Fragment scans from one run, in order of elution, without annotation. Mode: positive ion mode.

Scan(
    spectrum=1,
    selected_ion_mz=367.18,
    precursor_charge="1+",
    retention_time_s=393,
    x=np.array([349.1646, 303.1592, 350.1673, 331.1535, 289.1432, 321.1696, 123.0805, 285.1485, 332.1563, 243.1376, 159.1172, 229.1228, 307.1531, 271.1333]),
    h=np.array([100, 82, 79, 79, 60, 58, 58, 54, 52, 49, 49, 48, 47, 43])
)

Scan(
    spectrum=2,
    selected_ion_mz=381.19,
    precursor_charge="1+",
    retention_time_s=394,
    x=np.array([345.1696, 363.1817, 381.1928, 285.1483, 299.1642, 317.1413, 364.1854, 317.1703, 243.1376, 109.0649, 161.0959, 145.1009, 303.1591, 215.1068]),
    h=np.array([100, 99, 90, 64, 63, 63, 60, 59, 57, 54, 52, 52, 51, 50])
)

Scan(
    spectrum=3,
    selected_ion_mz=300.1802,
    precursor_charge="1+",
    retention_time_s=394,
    x=np.array([283.1537, 85.0285, 265.1432, 223.1329, 225.1122, 181.0859, 241.1434, 181.1220, 113.0597, 207.1016, 139.1117, 205.1225, 107.0856, 247.1328]),
    h=np.array([100, 41, 36, 31, 21, 18, 13, 9, 9, 8, 8, 8, 7, 7])
)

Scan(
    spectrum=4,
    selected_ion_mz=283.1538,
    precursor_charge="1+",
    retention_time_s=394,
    x=np.array([125.0961, 181.0861, 223.1328, 265.1438, 139.0754, 107.0856, 283.1517, 111.0804, 205.1225, 113.0598, 225.1122, 163.1119, 181.1220, 123.0806]),
    h=np.array([100, 16, 16, 12, 12, 11, 10, 9, 9, 9, 7, 7, 7, 6])
)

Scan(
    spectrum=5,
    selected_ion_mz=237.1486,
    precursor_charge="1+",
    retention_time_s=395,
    x=np.array([237.1484, 159.1168, 181.0858, 219.1379, 177.1273, 163.0753, 135.0804, 121.0647, 137.0597, 109.0647, 131.0855, 139.0752, 93.0699, 133.1011]),
    h=np.array([100, 25, 15, 9, 8, 8, 5, 5, 5, 4, 4, 3, 3, 3])
)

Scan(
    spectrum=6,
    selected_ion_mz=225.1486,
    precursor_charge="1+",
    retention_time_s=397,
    x=np.array([121.1012, 207.1380, 225.1481, 109.1012, 161.1327, 179.1430, 149.0962, 119.0855, 107.0856, 105.0699, 123.0804, 165.0909, 95.0855, 207.1034]),
    h=np.array([100, 39, 21, 16, 12, 10, 10, 6, 6, 6, 6, 6, 5, 4])
)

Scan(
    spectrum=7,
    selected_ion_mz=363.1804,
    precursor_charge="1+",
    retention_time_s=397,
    x=np.array([363.1801, 345.1696, 299.1641, 327.1585, 317.1746, 257.1535, 285.1485, 81.0702, 145.1008, 271.1347, 345.1331, 271.1658, 157.1016, 303.1594]),
    h=np.array([100, 63, 52, 39, 37, 26, 25, 25, 24, 24, 24, 23, 22, 21])
)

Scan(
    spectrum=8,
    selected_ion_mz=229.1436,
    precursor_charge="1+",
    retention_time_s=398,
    x=np.array([109.1012, 229.1433, 173.1173, 155.1066, 119.0855, 137.0961, 81.0701, 95.0856, 93.0699, 83.0858, 91.0542, 127.1116, 103.0389, 111.0804]),
    h=np.array([100, 46, 29, 10, 10, 9, 7, 6, 5, 5, 5, 4, 4, 4])
)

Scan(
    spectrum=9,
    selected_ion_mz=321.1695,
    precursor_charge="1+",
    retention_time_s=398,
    x=np.array([321.1694, 161.0961, 303.1588, 143.0855, 257.1532, 275.1638, 285.1482, 243.1383, 133.1012, 145.1015, 187.1120, 119.0857, 173.1323, 261.1471]),
    h=np.array([100, 71, 54, 46, 34, 29, 25, 25, 24, 22, 22, 20, 18, 17])
)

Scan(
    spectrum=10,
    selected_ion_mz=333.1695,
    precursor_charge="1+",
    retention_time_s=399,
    x=np.array([333.1691, 315.1584, 287.1643, 269.1539, 171.1167, 297.1482, 301.1169, 145.1012, 315.1955, 185.1321, 157.1013, 213.1273, 255.1384, 227.1425]),
    h=np.array([100, 45, 32, 32, 29, 23, 22, 21, 20, 20, 20, 20, 19, 18])
)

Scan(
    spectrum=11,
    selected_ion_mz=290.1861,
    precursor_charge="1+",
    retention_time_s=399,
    x=np.array([163.0754, 290.1858, 135.0805, 231.1383, 258.1145, 107.0855, 241.1062, 272.1299, 272.1672, 117.0697]),
    h=np.array([100, 71, 17, 6, 4, 3, 2, 2, 2, 2])
)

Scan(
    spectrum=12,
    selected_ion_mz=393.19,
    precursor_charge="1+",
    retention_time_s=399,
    x=np.array([393.1900, 375.1805, 357.1694, 329.1749, 107.0854, 145.1012, 269.1538, 311.1648, 173.0964, 157.1010, 93.0700, 135.0804, 297.1480, 189.0915]),
    h=np.array([100, 71, 40, 39, 33, 30, 30, 29, 27, 27, 27, 26, 25, 25])
)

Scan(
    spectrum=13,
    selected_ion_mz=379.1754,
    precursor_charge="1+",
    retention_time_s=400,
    x=np.array([379.1739, 361.1648, 315.1591, 343.1540, 301.1434, 297.1483, 333.1701, 269.1540, 145.1014, 107.0854, 187.1116, 283.1325, 109.0650, 319.1549]),
    h=np.array([100, 43, 32, 27, 23, 22, 21, 17, 17, 17, 17, 16, 16, 16])
)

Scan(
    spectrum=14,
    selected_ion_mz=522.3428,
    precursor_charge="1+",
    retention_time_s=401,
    x=np.array([522.3427, 110.0964, 504.3321, 486.3222, 448.3432, 505.2126, 459.2006, 107.0858, 109.0650, 161.0962, 133.1013, 121.0649, 81.0704, 447.3493]),
    h=np.array([100, 46, 43, 11, 5, 4, 4, 4, 4, 4, 4, 4, 4, 4])
)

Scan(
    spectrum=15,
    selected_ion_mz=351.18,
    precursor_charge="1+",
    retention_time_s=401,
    x=np.array([351.1801, 333.1695, 315.1587, 287.1640, 213.1274, 159.1170, 145.1009, 171.1168, 305.1742, 161.0961, 273.1486, 109.0647, 259.1328, 227.1430]),
    h=np.array([100, 92, 62, 60, 40, 40, 38, 36, 34, 34, 34, 32, 31, 31])
)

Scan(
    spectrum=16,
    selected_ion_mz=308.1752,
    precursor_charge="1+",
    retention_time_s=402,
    x=np.array([308.1753, 86.0965, 252.1130, 195.0916]),
    h=np.array([100, 31, 10, 10])
)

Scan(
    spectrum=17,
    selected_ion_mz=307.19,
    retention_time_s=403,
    x=np.array([151.1118, 151.0755, 83.0493, 109.0649, 289.1797, 145.1012, 307.1895, 187.1117, 261.1488, 107.0856, 289.1437, 109.1013, 243.1380, 271.1684]),
    h=np.array([100, 91, 91, 73, 69, 68, 68, 64, 55, 54, 53, 50, 47, 45])
)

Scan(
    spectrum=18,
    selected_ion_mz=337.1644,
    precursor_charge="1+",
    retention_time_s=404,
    x=np.array([337.1638, 319.1541, 273.1488, 301.1429, 291.1591, 231.1385, 259.1326, 245.1539, 319.1904, 213.1273, 157.1015, 185.1327, 159.1167, 107.0855]),
    h=np.array([100, 75, 59, 42, 39, 38, 35, 34, 34, 33, 31, 30, 29, 28])
)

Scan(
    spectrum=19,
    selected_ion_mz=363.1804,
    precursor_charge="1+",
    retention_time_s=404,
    x=np.array([363.1795, 345.1700, 285.1474, 303.1583, 299.1640, 327.1593, 257.1531, 317.1747, 271.1686, 281.1536, 215.1070, 119.0854, 183.1159, 345.1326]),
    h=np.array([100, 96, 38, 35, 34, 28, 26, 23, 20, 20, 16, 16, 16, 15])
)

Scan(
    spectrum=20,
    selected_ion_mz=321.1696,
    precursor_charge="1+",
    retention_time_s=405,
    x=np.array([321.1692, 303.1589, 257.1533, 275.1642, 285.1486, 243.1386, 261.1485, 215.1428, 95.0856, 145.1013, 159.1167, 159.0806, 173.0962, 173.1325]),
    h=np.array([100, 46, 28, 28, 24, 22, 21, 19, 18, 18, 17, 17, 16, 16])
)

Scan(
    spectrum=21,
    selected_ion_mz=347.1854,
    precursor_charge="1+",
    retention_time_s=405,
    x=np.array([347.1855, 329.1747, 201.1272, 283.1690, 269.1536, 311.1632, 229.1224, 287.1644, 241.1588, 173.1324, 301.1792, 199.1117, 119.0854, 171.1171]),
    h=np.array([100, 80, 61, 59, 47, 42, 40, 38, 37, 36, 35, 29, 27, 27])
)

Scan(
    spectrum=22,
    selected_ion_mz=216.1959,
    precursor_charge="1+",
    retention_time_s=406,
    x=np.array([163.1480, 83.0857, 181.1585, 97.1012, 107.0855, 81.0701, 121.1012, 198.1852, 95.0854, 93.0697, 111.0805, 97.0645, 125.0961, 123.1168]),
    h=np.array([100, 53, 46, 37, 35, 28, 24, 24, 19, 19, 17, 17, 12, 11])
)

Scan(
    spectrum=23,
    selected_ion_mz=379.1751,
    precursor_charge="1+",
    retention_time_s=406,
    x=np.array([379.1742, 361.1646, 315.1590, 343.1537, 301.1432, 269.1533, 171.1164, 333.1714, 173.0963, 255.1379, 159.1170, 319.1538, 93.0700, 329.1387]),
    h=np.array([100, 58, 46, 38, 33, 33, 31, 30, 29, 28, 27, 26, 25, 25])
)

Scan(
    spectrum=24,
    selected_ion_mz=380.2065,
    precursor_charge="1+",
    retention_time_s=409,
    x=np.array([345.1697, 363.1805, 317.1744, 299.1639, 327.1587, 380.2118, 363.1423, 345.1320, 285.1476, 257.1536, 165.1271, 303.1586, 271.1683, 239.1432]),
    h=np.array([100, 94, 41, 38, 34, 30, 29, 18, 17, 17, 16, 16, 14, 13])
)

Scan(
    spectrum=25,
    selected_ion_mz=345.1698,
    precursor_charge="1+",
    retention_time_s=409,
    x=np.array([345.1692, 327.1592, 285.1480, 299.1631, 281.1529, 267.1371, 239.1433, 175.1118, 119.0857, 171.1170, 253.1590, 225.1278, 107.0854, 157.1013]),
    h=np.array([100, 61, 24, 16, 10, 9, 8, 8, 8, 8, 8, 8, 7, 7])
)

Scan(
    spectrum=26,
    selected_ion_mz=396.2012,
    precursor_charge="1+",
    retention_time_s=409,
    x=np.array([361.1645, 379.1761, 319.1540, 343.1537, 315.1582, 333.1690, 301.1429, 329.1382, 273.1481, 396.2053, 343.1914, 347.1489, 297.1486, 361.2020]),
    h=np.array([100, 99, 77, 56, 51, 44, 34, 28, 25, 25, 24, 24, 22, 22])
)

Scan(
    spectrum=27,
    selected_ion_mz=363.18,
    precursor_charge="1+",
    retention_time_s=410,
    x=np.array([363.1797, 345.1698, 299.1639, 327.1590, 317.1745, 285.1487, 257.1535, 271.1687, 145.1015, 107.0857, 157.1009, 239.1423, 171.1172, 187.1116]),
    h=np.array([100, 68, 46, 42, 36, 27, 24, 23, 19, 18, 18, 18, 17, 17])
)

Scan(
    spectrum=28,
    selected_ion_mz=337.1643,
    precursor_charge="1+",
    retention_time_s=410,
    x=np.array([319.1539, 337.1637, 273.1483, 259.1339, 301.1426, 245.1538, 231.1387, 119.0857, 187.1122, 171.1170, 213.1271, 319.1894, 159.1169, 199.1121]),
    h=np.array([100, 98, 69, 49, 48, 41, 41, 38, 37, 36, 35, 35, 35, 34])
)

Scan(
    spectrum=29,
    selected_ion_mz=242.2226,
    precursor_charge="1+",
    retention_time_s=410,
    x=np.array([242.2227, 140.1181, 154.1339, 210.1962, 141.1387]),
    h=np.array([100, 16, 12, 3, 2])
)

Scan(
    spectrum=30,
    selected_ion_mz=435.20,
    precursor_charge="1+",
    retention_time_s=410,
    x=np.array([417.1895, 371.1852, 403.1746, 353.1747, 399.1793, 159.1168, 107.0856, 123.0801, 157.1011, 121.1011, 93.0699, 81.0699, 339.1596, 145.1011]),
    h=np.array([100, 78, 77, 77, 75, 73, 69, 68, 67, 67, 65, 64, 61, 60])
)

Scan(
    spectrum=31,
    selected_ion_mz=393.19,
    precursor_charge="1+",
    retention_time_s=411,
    x=np.array([375.1813, 131.0856, 329.1745, 91.0542, 105.0700, 119.0854, 93.0699, 161.0958, 145.1017, 357.1702, 187.1117, 297.1479, 109.0650, 79.0543]),
    h=np.array([100, 75, 71, 71, 67, 66, 65, 63, 63, 62, 61, 60, 59, 57])
)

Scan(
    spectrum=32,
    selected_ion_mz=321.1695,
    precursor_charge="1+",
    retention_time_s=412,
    x=np.array([321.1695, 303.1585, 123.0804, 285.1481, 137.0961, 201.1274, 261.1486, 243.1378, 173.1325, 215.1431, 257.1534, 275.1636, 161.0963, 159.1168]),
    h=np.array([100, 81, 75, 71, 56, 49, 48, 47, 30, 30, 29, 28, 22, 22])
)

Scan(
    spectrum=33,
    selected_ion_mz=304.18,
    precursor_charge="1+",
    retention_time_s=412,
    x=np.array([255.1236, 286.1479, 237.1120, 121.1011, 177.0907, 262.1526, 109.1010, 191.0818, 286.1816, 109.0649, 95.0853, 149.0958, 258.1536, 105.0699]),
    h=np.array([100, 98, 95, 89, 58, 58, 54, 52, 49, 48, 45, 44, 43, 42])
)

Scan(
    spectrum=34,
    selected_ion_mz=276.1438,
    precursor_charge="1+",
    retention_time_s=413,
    x=np.array([155.0703, 259.1176, 87.0442, 173.0810, 241.1073, 276.1438, 191.0913, 105.0545, 217.1071, 136.0759]),
    h=np.array([100, 45, 25, 20, 11, 11, 3, 2, 1, 1])
)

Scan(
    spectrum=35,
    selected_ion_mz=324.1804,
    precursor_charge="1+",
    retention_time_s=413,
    x=np.array([307.1535, 261.1485, 289.1432, 324.1844, 121.1011, 306.1734, 243.1385, 289.1794, 292.1545, 232.1352, 159.1171, 147.0807, 112.0757, 307.1885]),
    h=np.array([100, 65, 31, 28, 19, 15, 14, 11, 10, 9, 9, 9, 9, 9])
)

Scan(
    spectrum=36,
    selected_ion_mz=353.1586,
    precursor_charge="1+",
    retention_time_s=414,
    x=np.array([353.1567, 231.0854, 335.1485, 289.1435, 317.1745, 107.0857, 335.1860, 173.1322, 275.1279, 229.1237, 336.1877, 271.1693, 109.0649, 119.0855]),
    h=np.array([100, 20, 14, 11, 11, 10, 10, 9, 9, 9, 9, 9, 8, 8])
)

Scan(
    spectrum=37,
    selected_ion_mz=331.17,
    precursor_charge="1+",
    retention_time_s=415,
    x=np.array([180.1020, 208.0970, 148.0757, 136.0757, 194.0812, 271.1444, 299.1379, 176.0705, 174.0917, 229.1361, 106.0650, 313.1794, 134.0602, 303.1690]),
    h=np.array([100, 67, 44, 16, 16, 11, 8, 6, 6, 5, 5, 5, 4, 4])
)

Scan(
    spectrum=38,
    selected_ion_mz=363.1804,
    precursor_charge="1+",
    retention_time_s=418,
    x=np.array([363.1799, 345.1697, 299.1639, 317.1741, 327.1593, 271.1693, 107.0857, 145.1009, 281.1537, 171.1167, 257.1546, 123.0808, 199.1120, 157.1010]),
    h=np.array([100, 53, 37, 35, 28, 22, 21, 19, 19, 18, 17, 16, 15, 15])
)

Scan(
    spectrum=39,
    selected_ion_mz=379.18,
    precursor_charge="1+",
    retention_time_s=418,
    x=np.array([361.1641, 315.1587, 343.1539, 333.1702, 255.1377, 269.1541, 287.1641, 361.2025, 301.1432, 119.0856, 213.1275, 145.1012, 189.0904, 273.1487]),
    h=np.array([100, 80, 66, 62, 62, 62, 60, 56, 54, 54, 50, 49, 48, 47])
)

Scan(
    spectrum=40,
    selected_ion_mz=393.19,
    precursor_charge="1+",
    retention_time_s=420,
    x=np.array([393.1902, 375.1816, 329.1751, 357.1695, 311.1647, 145.1011, 315.1583, 119.0857, 255.1387, 171.1165, 109.0649, 105.0701, 157.1013, 283.1694]),
    h=np.array([100, 49, 40, 34, 34, 28, 28, 27, 26, 25, 24, 24, 23, 23])
)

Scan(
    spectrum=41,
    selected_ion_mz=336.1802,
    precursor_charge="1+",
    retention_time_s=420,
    x=np.array([301.1435, 319.1542, 255.1381, 241.1223, 259.1333, 283.1331, 336.1806, 213.1273, 273.1480, 301.1794, 199.1115, 259.0946, 227.1429, 239.1432]),
    h=np.array([100, 88, 41, 29, 17, 17, 15, 13, 12, 12, 10, 8, 7, 7])
)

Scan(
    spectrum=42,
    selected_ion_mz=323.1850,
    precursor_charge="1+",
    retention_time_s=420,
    x=np.array([323.1857, 209.0810, 305.1747, 247.1326, 265.1438, 249.1116, 287.1642, 119.0856, 159.1170, 191.0704, 217.1230, 305.1386, 109.0649, 259.1685]),
    h=np.array([100, 92, 39, 35, 29, 28, 24, 21, 19, 19, 19, 19, 18, 18])
)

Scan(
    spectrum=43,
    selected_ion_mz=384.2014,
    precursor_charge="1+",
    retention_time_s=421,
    x=np.array([307.1535, 349.1643, 367.1752, 135.1168, 321.1697, 303.1588, 331.1535, 335.1491, 331.1907, 349.2016, 289.1436, 285.1489, 257.1538, 317.1375]),
    h=np.array([100, 33, 24, 20, 18, 16, 16, 16, 12, 11, 10, 8, 8, 8])
)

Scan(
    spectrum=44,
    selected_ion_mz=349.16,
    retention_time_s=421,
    x=np.array([285.1231, 257.1285, 317.1494, 153.1274, 229.1344, 224.1648, 243.1135, 349.1635, 212.1066, 240.1019, 138.0913, 331.1534, 331.1902, 148.0394]),
    h=np.array([100, 89, 41, 11, 8, 8, 8, 4, 4, 3, 3, 2, 2, 2])
)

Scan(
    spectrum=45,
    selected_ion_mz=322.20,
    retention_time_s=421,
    x=np.array([322.2014, 304.1905, 121.0648, 124.0757, 220.1331, 286.1798, 138.0914, 192.1379, 238.1440, 154.1224, 208.1328, 305.1375, 112.1121, 222.1487]),
    h=np.array([100, 28, 15, 8, 6, 5, 4, 3, 3, 2, 2, 2, 2, 2])
)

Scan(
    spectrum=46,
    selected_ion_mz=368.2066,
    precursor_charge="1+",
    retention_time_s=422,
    x=np.array([287.1639, 333.1693, 351.1807, 368.2082, 315.1587, 206.0940, 101.0598, 305.1746, 351.1425, 333.1329, 205.0856, 259.1689, 319.1539, 333.2049]),
    h=np.array([100, 90, 29, 21, 20, 16, 14, 13, 12, 8, 8, 8, 8, 8])
)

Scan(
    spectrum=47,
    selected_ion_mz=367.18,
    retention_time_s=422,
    x=np.array([322.2018, 173.1328, 349.1641, 303.1589, 260.2010, 350.2036, 133.1011, 331.1553, 332.1559, 331.1865, 332.1907, 123.0803, 289.1434, 229.1220]),
    h=np.array([100, 97, 94, 83, 75, 69, 68, 67, 66, 65, 65, 63, 61, 61])
)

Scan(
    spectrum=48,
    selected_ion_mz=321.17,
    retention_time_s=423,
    x=np.array([321.1692, 303.1591, 257.1541, 275.1644, 285.1489, 243.1384, 159.1173, 119.0856, 173.0966, 201.1273, 261.1491, 215.1426, 145.1010, 107.0855]),
    h=np.array([100, 53, 29, 27, 23, 21, 19, 18, 18, 18, 17, 17, 17, 16])
)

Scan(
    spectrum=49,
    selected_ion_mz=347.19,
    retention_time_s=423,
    x=np.array([347.1852, 329.1749, 283.1694, 301.1795, 301.1436, 329.1375, 287.1645, 311.1637, 213.1273, 269.1523, 119.0857, 183.1168, 241.1237, 171.1167]),
    h=np.array([100, 46, 31, 30, 26, 25, 25, 24, 22, 22, 21, 21, 21, 20])
)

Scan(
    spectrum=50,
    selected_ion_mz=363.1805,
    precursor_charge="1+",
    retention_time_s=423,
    x=np.array([363.1790, 345.1698, 299.1637, 317.1751, 327.1589, 281.1533, 157.1014, 271.1672, 257.1537, 243.1380, 119.0857, 159.1171, 173.0959, 161.0961]),
    h=np.array([100, 50, 48, 35, 33, 23, 22, 21, 21, 19, 18, 18, 17, 16])
)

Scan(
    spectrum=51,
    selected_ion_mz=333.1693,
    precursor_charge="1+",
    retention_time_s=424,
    x=np.array([333.1686, 315.1590, 287.1641, 243.1742, 173.1327, 185.1324, 269.1535, 171.1171, 225.1640, 227.1794, 315.1955, 259.1685, 145.1011, 209.1324]),
    h=np.array([100, 47, 43, 30, 30, 25, 25, 22, 22, 21, 20, 20, 18, 18])
)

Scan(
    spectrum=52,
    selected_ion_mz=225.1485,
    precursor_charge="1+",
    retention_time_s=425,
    x=np.array([109.1012, 225.1486, 149.0962, 147.1168, 207.1381, 121.1012, 189.1274, 107.0856, 165.1275, 95.0855, 85.0649, 161.1326, 131.0856, 99.0441]),
    h=np.array([100, 33, 30, 19, 18, 18, 16, 14, 13, 11, 8, 8, 7, 7])
)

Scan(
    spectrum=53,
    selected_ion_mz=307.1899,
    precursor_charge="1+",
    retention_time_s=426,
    x=np.array([151.0754, 207.1380, 189.1275, 307.1896, 289.1796, 123.0805, 109.0648, 145.1012, 289.1434, 261.1479, 187.1118, 249.1482, 159.1170, 243.1382]),
    h=np.array([100, 43, 31, 27, 15, 14, 12, 8, 8, 7, 7, 7, 6, 6])
)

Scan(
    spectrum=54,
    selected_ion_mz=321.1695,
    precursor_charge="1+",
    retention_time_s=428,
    x=np.array([321.1696, 303.1588, 95.0856, 257.1539, 275.1645, 261.1486, 119.0855, 285.1488, 159.1171, 145.1016, 243.1381, 95.0493, 133.1013, 215.1428]),
    h=np.array([100, 68, 48, 28, 28, 25, 24, 24, 21, 21, 20, 20, 20, 20])
)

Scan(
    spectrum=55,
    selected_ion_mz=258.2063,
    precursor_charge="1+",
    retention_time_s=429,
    x=np.array([241.1798, 81.0700, 209.1536, 95.0856, 107.0855, 133.1010, 173.1324, 93.0699, 163.1479, 121.1011, 131.0857, 79.0544, 85.0649, 191.1434]),
    h=np.array([100, 35, 34, 26, 23, 20, 20, 19, 17, 15, 12, 11, 10, 9])
)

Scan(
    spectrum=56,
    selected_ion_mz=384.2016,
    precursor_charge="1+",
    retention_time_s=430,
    x=np.array([349.1642, 224.1285, 367.1749, 331.1537, 321.1699, 335.1484, 349.2021, 303.1584, 307.1534, 261.1485, 289.1435, 271.1331, 331.1900, 317.1377]),
    h=np.array([100, 90, 79, 65, 64, 57, 48, 46, 38, 32, 31, 30, 30, 30])
)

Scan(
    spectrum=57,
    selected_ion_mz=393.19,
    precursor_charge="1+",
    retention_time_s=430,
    x=np.array([393.1919, 375.1792, 329.1746, 357.1690, 107.0856, 315.1586, 287.1644, 269.1534, 145.1011, 171.1173, 297.1478, 255.1384, 135.0805, 123.0805]),
    h=np.array([100, 46, 34, 33, 31, 30, 28, 27, 25, 25, 24, 23, 23, 22])
)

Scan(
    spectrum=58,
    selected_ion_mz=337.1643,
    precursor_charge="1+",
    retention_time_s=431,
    x=np.array([235.1329, 337.1634, 319.1537, 273.1488, 151.0754, 319.1909, 217.1229, 291.1587, 259.1325, 245.1536, 301.1427, 189.1277, 119.0857, 171.1169]),
    h=np.array([100, 98, 77, 58, 47, 42, 41, 39, 37, 37, 36, 35, 34, 33])
)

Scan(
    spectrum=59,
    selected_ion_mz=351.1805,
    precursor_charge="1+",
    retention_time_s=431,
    x=np.array([351.1790, 101.0598, 333.1693, 287.1643, 315.1589, 135.0439, 259.1688, 145.1010, 245.1533, 273.1488, 171.1171, 157.1012, 305.1747, 159.1169]),
    h=np.array([100, 97, 76, 67, 48, 46, 39, 39, 38, 37, 36, 35, 34, 33])
)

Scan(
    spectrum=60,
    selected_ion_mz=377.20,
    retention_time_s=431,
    x=np.array([377.1978, 359.1858, 341.1756, 313.1796, 359.1482, 285.1489, 299.1636, 331.1911, 119.0855, 211.1119, 157.1014, 107.0855, 187.1113, 331.1530]),
    h=np.array([100, 51, 31, 27, 27, 26, 25, 25, 24, 24, 23, 22, 21, 21])
)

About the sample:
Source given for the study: environmental samples
Acquired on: Q Exactive
Material: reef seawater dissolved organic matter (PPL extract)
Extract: solid-phase extraction (PPL)
Setting: coral reef, Moorea
Study: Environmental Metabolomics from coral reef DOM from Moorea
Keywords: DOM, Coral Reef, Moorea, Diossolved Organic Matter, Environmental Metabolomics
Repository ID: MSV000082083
